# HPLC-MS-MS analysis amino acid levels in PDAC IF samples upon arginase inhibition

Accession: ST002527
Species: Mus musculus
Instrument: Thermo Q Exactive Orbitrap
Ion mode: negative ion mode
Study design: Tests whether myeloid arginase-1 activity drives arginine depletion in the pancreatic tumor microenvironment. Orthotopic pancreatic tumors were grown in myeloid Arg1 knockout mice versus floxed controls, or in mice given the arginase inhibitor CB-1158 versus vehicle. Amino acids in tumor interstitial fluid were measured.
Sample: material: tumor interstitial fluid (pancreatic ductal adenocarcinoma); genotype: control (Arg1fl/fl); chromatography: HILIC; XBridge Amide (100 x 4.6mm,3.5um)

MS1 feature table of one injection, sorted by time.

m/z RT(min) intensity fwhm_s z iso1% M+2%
195.9762 7.11 2.3e5 12 - - -
89.9697 7.11 2.0e5 11 - - -
193.9792 7.11 1.7e5 11 - - -
197.9732 7.11 1.3e5 12 - - -
74.9403 7.11 1.1e5 12 - - -
123.9494 7.11 8.7e4 12 - - -
125.9465 7.11 8.3e4 12 - - -
106.9227 7.11 5.0e4 11 - - -
328.4848 7.11 4.7e4 11 - - -
329.4833 7.11 4.7e4 11 - - -
108.9198 7.11 4.5e4 12 - - -
330.4816 7.11 4.5e4 8 - - -
127.9435 7.11 3.0e4 9 - - -
303.9794 7.11 2.9e4 9 - - -
354.9864 7.11 2.9e4 9 - - -
199.9703 7.11 2.4e4 9 - - -
464.9869 7.11 1.8e4 8 - - -
460.9928 7.11 1.5e4 6 - - -
159.0663 7.14 1.5e5 15 - - -
319.2412 7.14 9.2e4 12 - - -
391.9780 7.14 5.0e4 17 - - -
128.0748 7.14 4.7e4 9 - - -
152.9960 7.14 4.2e4 14 - - -
181.0275 7.14 3.8e4 8 - - -
169.0290 7.14 3.7e4 8 - - -
248.9794 7.14 3.6e4 11 - - -
331.4801 7.14 3.2e4 6 - - -
396.2788 7.14 2.6e4 11 - - -
161.0650 7.14 2.5e4 6 - - -
146.0248 7.14 2.2e4 9 - - -
276.9317 7.14 2.0e4 12 - - -
211.0724 7.14 1.9e4 6 - - -
227.1288 7.14 1.7e4 8 - - -
131.0350 7.16 5.3e5 19 - - -
102.0196 7.16 4.8e5 24 1 4 -
393.2782 7.16 3.5e5 19 - - -
164.0121 7.16 3.0e5 10 - - -
83.0506 7.16 1.2e5 13 - - -
166.0091 7.16 9.4e4 13 - - -
132.0488 7.16 8.6e4 12 - - -
134.0494 7.16 8.6e4 10 - - -
80.9752 7.16 8.4e4 12 - - -
197.0223 7.16 4.4e4 6 - - -
82.9722 7.16 4.3e4 9 - - -
110.9855 7.16 3.8e4 8 - - -
158.0823 7.19 6.6e5 26 1 10 -
96.9874 7.19 3.1e5 18 - - -
131.0455 7.19 1.4e5 12 - - -
252.9416 7.19 6.7e4 17 - - -
286.9122 7.19 6.0e4 6 - - -
190.0358 7.21 7.8e5 6 - - -
85.0299 7.21 6.9e5 7 - - -
114.0309 7.21 6.7e5 7 - - -
148.9911 7.21 6.4e5 6 - - -
228.0089 7.21 5.9e5 7 - - -
244.0230 7.21 5.4e5 6 - - -
210.9317 7.21 4.9e5 6 - - -
229.0482 7.21 4.7e5 4 - - -
130.0146 7.21 4.3e5 6 - - -
130.9574 7.21 4.1e5 21 - - -
139.9847 7.21 3.7e5 6 - - -
195.0105 7.21 3.6e5 6 - - -
88.0043 7.21 3.5e5 15 - - -
187.0195 7.21 3.2e5 4 - - -
165.0404 7.21 3.0e5 6 - - -
183.0066 7.21 2.8e5 6 - - -
164.8398 7.21 2.8e5 4 - - -
162.8426 7.21 2.6e5 6 - - -
283.0685 7.21 2.4e5 6 - - -
231.0453 7.21 2.3e5 4 - - -
175.0013 7.21 2.2e5 6 - - -
156.0667 7.21 2.1e5 27 - - -
165.8372 7.21 1.9e5 4 - - -
72.9932 7.21 1.9e5 18 - - -
96.9220 7.21 1.9e5 7 - - -
246.0200 7.21 1.8e5 6 - - -
158.0339 7.21 1.8e5 6 - - -
163.8403 7.21 1.7e5 6 - - -
83.0142 7.21 1.6e5 7 - - -
250.9815 7.21 1.6e5 6 - - -
217.0651 7.21 1.6e5 6 - - -
132.9544 7.21 1.5e5 19 - - -
175.0249 7.21 1.3e5 7 - - -
159.0299 7.21 1.3e5 6 - - -
201.0347 7.21 1.3e5 4 - - -
124.9883 7.21 1.3e5 4 - - -
188.0565 7.21 1.1e5 6 - - -
209.9342 7.21 1.0e5 7 - - -
172.0253 7.21 1.0e5 6 - - -
136.0197 7.21 1.0e5 6 - - -
143.0544 7.21 8.9e4 10 - - -
112.0404 7.21 8.8e4 78 - - -
416.0224 7.21 8.6e4 6 - - -
82.9546 7.21 8.0e4 7 - - -
189.0341 7.21 7.9e4 7 - - -
127.0150 7.21 7.4e4 7 - - -
155.0018 7.23 5.4e5 11 - - -
136.8917 7.23 4.9e5 14 - - -
222.0114 7.23 4.2e5 6 - - -
289.0372 7.23 3.9e5 10 - - -
417.3228 7.23 3.9e5 11 - - -
132.9465 7.23 3.7e5 7 - - -
239.0594 7.23 3.3e5 7 - - -
217.0032 7.23 2.6e5 9 - - -
187.0321 7.23 2.3e5 7 - - -
160.8421 7.23 2.3e5 7 - - -
222.9689 7.23 1.8e5 11 - - -
210.0757 7.23 1.8e5 6 - - -
161.0457 7.23 1.6e5 7 - - -
245.0069 7.23 1.4e5 6 - - -
139.0168 7.23 1.4e5 6 - - -
215.1288 7.23 1.4e5 6 - - -
161.0091 7.23 1.1e5 7 - - -
192.0668 7.23 7.4e4 12 - - -
173.0957 7.26 4.9e5 11 - - -
189.0000 7.26 3.9e5 10 - - -
357.1054 7.26 2.6e5 7 - - -
247.0136 7.26 1.9e5 30 - - -
242.0225 7.26 1.7e5 8 - - -
172.0980 7.26 1.7e5 28 - - -
316.1212 7.26 1.5e5 8 - - -
389.2906 7.26 1.3e5 4 - - -
151.0310 7.28 3.4e5 10 - - -
179.0383 7.28 1.2e5 8 - - -
164.9543 7.31 5.7e5 13 - - -
241.0574 7.31 2.6e5 9 - - -
162.8392 7.31 2.1e5 10 - - -
294.0368 7.33 3.6e5 11 - - -
307.0352 7.33 2.9e5 7 - - -
153.0303 7.33 2.1e5 11 - - -
277.0242 7.33 1.9e5 11 - - -
193.0717 7.33 1.7e5 13 - - -
214.0217 7.33 1.3e5 13 - - -
148.9802 7.35 6.3e5 15 - - -
201.0575 7.35 4.9e5 15 - - -
263.0405 7.35 3.2e5 8 - - -
331.1166 7.35 2.9e5 10 - - -
263.0591 7.35 2.8e5 11 - - -
185.0124 7.35 2.5e5 14 - - -
135.8948 7.35 2.0e5 18 - - -
223.0163 7.35 2.0e5 15 - - -
200.0613 7.35 1.5e5 14 - - -
191.0384 7.38 2.4e5 14 - - -
187.1109 7.38 1.7e5 14 - - -
186.9742 7.38 1.6e5 11 - - -
155.0100 7.40 3.3e5 10 - - -
135.0270 7.40 2.6e5 16 - - -
159.0663 7.40 1.7e5 8 - - -
88.6348 7.42 7.7e5 10 - - -
172.9858 7.42 6.8e5 13 - - -
159.0299 7.42 5.4e5 8 - - -
83.0254 7.42 2.8e5 79 - - -
82.9721 7.42 2.6e5 14 - - -
302.0555 7.42 2.1e5 8 - - -
271.0516 7.42 1.9e5 11 - - -
89.4180 7.44 4.9e5 17 - - -
114.0244 7.44 2.5e5 18 - - -
210.9318 7.44 1.6e5 6 - - -
132.9003 7.44 1.0e5 10 - - -
229.0484 7.47 5.4e5 11 - - -
269.0545 7.47 4.6e5 11 - - -
208.9347 7.47 3.2e5 15 - - -
92.0343 7.47 2.9e5 16 - - -
215.0329 7.47 2.1e5 13 - - -
188.9719 7.47 1.4e5 10 - - -
248.9733 7.47 1.2e5 25 - - -
128.9597 7.49 5.3e5 15 - - -
163.0612 7.49 3.3e5 35 - - -
254.0154 7.49 2.3e5 20 - - -
231.0454 7.49 1.9e5 7 - - -
102.9567 7.49 1.8e5 14 - - -
118.9306 7.49 1.7e5 13 - - -
193.0353 7.49 8.1e4 11 - - -
228.0513 7.49 7.7e4 9 - - -
216.9939 7.49 7.3e4 30 - - -
202.9875 7.52 3.4e5 25 - - -
201.1133 7.52 3.1e5 10 - - -
130.0919 7.52 1.8e5 7 - - -
224.0856 7.52 1.5e5 11 - - -
175.0014 7.52 1.0e5 16 - - -
146.0177 7.52 9.3e4 18 - - -
157.0619 7.52 6.2e4 61 - - -
212.0235 7.54 1.6e5 7 - - -
149.0455 7.54 1.4e5 10 - - -
214.0487 7.54 8.6e4 10 - - -
205.0917 7.54 7.9e4 10 - - -
117.0387 7.54 7.7e4 13 - - -
198.0750 7.54 7.5e4 8 - - -
135.0979 7.54 6.4e4 13 - - -
199.0978 7.54 5.6e4 13 - - -
96.9696 7.56 4.9e5 18 - - -
98.9666 7.56 1.8e5 11 - - -
134.8651 7.56 1.5e5 24 - - -
221.0661 7.56 1.3e5 7 - - -
235.0817 7.56 1.3e5 10 - - -
211.9863 7.56 1.0e5 23 - - -
132.9543 7.56 9.2e4 15 - - -
196.9858 7.56 4.9e4 27 - - -
211.0369 7.56 3.8e4 7 - - -
132.8679 7.59 2.7e5 35 - - -
